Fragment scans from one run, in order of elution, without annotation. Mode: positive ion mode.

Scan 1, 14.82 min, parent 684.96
354.81   144; 355.84   46; 358.34   238; 359.49   126; 428.78   999; 429.80   428

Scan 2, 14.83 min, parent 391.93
112.67   53; 148.88   652; 166.67   330; 260.36   444; 278.60   999

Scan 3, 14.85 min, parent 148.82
68.71   14; 92.80   16; 103.71   26; 104.93   18; 105.93   12; 107.83   18; 116.90   19; 120.94   32; 129.59   28; 130.67   166; 134.15   9; 148.85   999

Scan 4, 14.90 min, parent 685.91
284.46   43; 354.72   149; 355.91   111; 356.86   59; 358.45   277; 359.48   195; 360.36   157; 374.37   41; 428.80   708; 429.76   999; 430.74   575; 445.66   51; 460.48   45

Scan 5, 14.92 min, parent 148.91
61.74   13; 72.57   21; 104.74   59; 105.56   43; 116.39   20; 120.54   36; 121.64   15; 130.67   43; 133.14   13; 148.83   999

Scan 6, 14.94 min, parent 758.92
266.54   81; 280.80   52; 284.60   41; 298.48   999; 299.53   246; 354.72   49; 358.45   178; 359.45   91; 414.91   56; 428.77   485; 429.81   95; 502.69   755; 503.76   170

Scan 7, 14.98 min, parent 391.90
148.85   720; 166.67   332; 260.33   413; 278.62   999

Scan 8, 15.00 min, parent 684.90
354.69   109; 358.47   289; 359.48   78; 427.92   43; 428.77   999; 429.73   294

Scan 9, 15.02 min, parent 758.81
266.70   47; 280.79   53; 282.61   56; 297.49   61; 298.46   999; 299.46   122; 312.37   53; 354.64   72; 358.44   179; 428.77   443; 429.73   66; 502.70   712; 503.66   147; 740.52   96

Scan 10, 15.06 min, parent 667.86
410.76   430; 426.08   270; 531.72   182; 571.44   366; 572.99   130; 605.98   303; 640.11   931; 649.90   523; 667.92   999

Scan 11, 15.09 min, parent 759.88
266.90   96; 280.93   55; 282.51   136; 283.69   41; 284.72   63; 297.15   63; 298.50   999; 299.48   434; 300.54   251; 354.65   42; 355.80   57; 358.46   116; 359.51   110; 360.48   85; 428.78   322; 429.80   343; 430.63   89; 445.52   47; 502.80   369; 503.71   813; 504.72   218; 741.60   211

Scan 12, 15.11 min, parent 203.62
168.68   241; 184.70   57; 185.84   170; 186.56   999; 203.91   83

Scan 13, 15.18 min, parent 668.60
243.66   380; 260.61   355; 354.24   315; 424.49   999; 444.63   557; 464.23   417; 509.71   328; 579.23   194; 579.88   634; 583.76   153

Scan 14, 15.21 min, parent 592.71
380.01   240; 386.80   336; 451.66   417; 465.77   138; 516.69   561; 559.92   294; 576.09   165; 584.10   115; 592.94   999

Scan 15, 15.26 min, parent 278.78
136.70   31; 148.83   630; 162.85   82; 166.67   563; 172.59   41; 175.74   34; 180.60   66; 188.83   88; 200.85   62; 204.49   731; 221.06   52; 234.60   89; 238.19   101; 246.09   44; 247.20   92; 249.83   41; 250.72   86; 260.28   253; 260.89   189; 278.88   999

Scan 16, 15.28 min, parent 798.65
589.78   999; 590.83   199; 598.04   179; 641.12   49; 672.02   64; 709.06   115; 737.80   291; 739.89   69; 779.52   68; 780.92   226

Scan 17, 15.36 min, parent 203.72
168.69   206; 185.13   116; 185.87   144; 186.60   999; 203.75   84

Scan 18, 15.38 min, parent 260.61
135.82   85; 154.88   31; 166.58   15; 176.98   19; 182.14   21; 182.83   36; 196.54   77; 200.62   15; 214.85   17; 224.66   48; 232.77   120; 241.99   103; 242.75   350; 260.86   999

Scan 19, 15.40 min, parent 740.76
390.55   106; 477.87   254; 512.20   62; 538.93   361; 569.39   101; 581.70   427; 582.41   76; 612.51   84; 657.00   141; 696.00   163; 721.82   58; 724.09   307; 740.92   999

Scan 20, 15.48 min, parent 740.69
275.70   210; 426.68   527; 579.81   147; 582.09   234; 583.04   999; 586.19   292; 642.78   107; 665.65   112; 722.32   430

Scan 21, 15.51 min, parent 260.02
117.93   67; 135.84   540; 142.66   55; 147.16   56; 148.28   97; 180.79   79; 182.68   233; 184.59   55; 215.94   88; 223.68   69; 224.58   39; 226.87   63; 231.58   59; 232.81   578; 233.51   67; 240.38   45; 241.27   82; 241.92   289; 242.69   573; 245.82   83; 258.13   85; 259.93   999

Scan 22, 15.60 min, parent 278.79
112.39   44; 120.68   58; 148.76   671; 162.83   70; 165.93   143; 166.67   788; 168.64   101; 180.73   48; 201.56   49; 202.85   88; 203.93   545; 204.63   999; 218.91   57; 228.83   73; 232.73   43; 233.82   97; 234.84   87; 251.05   163; 260.66   383; 278.96   910

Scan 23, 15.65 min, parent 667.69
249.20   158; 319.09   258; 548.73   88; 608.46   62; 648.99   339; 653.81   182; 667.99   999

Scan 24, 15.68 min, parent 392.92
148.82   529; 149.92   317; 165.81   63; 166.70   326; 167.66   178; 181.67   42; 260.45   229; 261.42   353; 278.69   360; 279.67   999

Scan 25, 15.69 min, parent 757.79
266.81   83; 282.54   57; 298.47   999; 312.51   71; 358.40   227; 414.75   75; 428.17   44; 428.83   315; 502.73   458

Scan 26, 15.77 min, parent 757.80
266.79   207; 280.97   51; 282.66   185; 296.90   61; 298.51   999; 312.42   105; 315.97   42; 354.69   118; 357.76   97; 358.56   223; 372.51   65; 414.74   76; 428.74   487; 502.70   791

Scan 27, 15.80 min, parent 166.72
83.62   30; 106.67   83; 108.61   25; 120.99   75; 122.72   45; 138.67   72; 139.42   18; 146.87   18; 148.72   439; 149.74   35; 152.31   19; 166.84   999

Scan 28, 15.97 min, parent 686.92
354.72   75; 355.80   51; 356.77   74; 358.45   113; 359.50   177; 360.51   132; 428.84   424; 429.79   344; 430.80   999; 431.79   222; 446.46   48; 462.21   59

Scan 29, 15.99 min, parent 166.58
83.45   50; 108.64   57; 119.82   66; 120.91   129; 122.81   41; 130.60   38; 138.75   68; 146.89   57; 148.63   845; 149.64   56; 166.87   999

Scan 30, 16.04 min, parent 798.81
538.75   999; 554.62   170; 589.62   58; 590.91   331; 635.11   173; 672.48   273; 723.14   362; 739.00   400; 745.43   378; 761.81   246

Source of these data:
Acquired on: LCQ Advantage
Preparation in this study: Culture extracts fractionated into seven fractions (A-G), each run in triplicate; LC-MS/MS on an LCQ Advantage ion trap.
Study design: Pseudomonas aeruginosa PA14 was grown with or without the bile acid taurolithocholic acid (TLCA) to see how it alters specialized metabolism. Extracts were separated into fractions A-G and analysed by tandem MS, with media-only and media plus TLCA controls.
Treatment: taurolithocholic acid (TLCA)
Run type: medium control
Dataset: Biofilm inhibitor taurolithocholic acid alters colony morphology, specialized metabolism, and virulence of Pseudomonas aeruginosa
Keywords: Bile acids, biofilms, taurolithocholic acid
MassIVE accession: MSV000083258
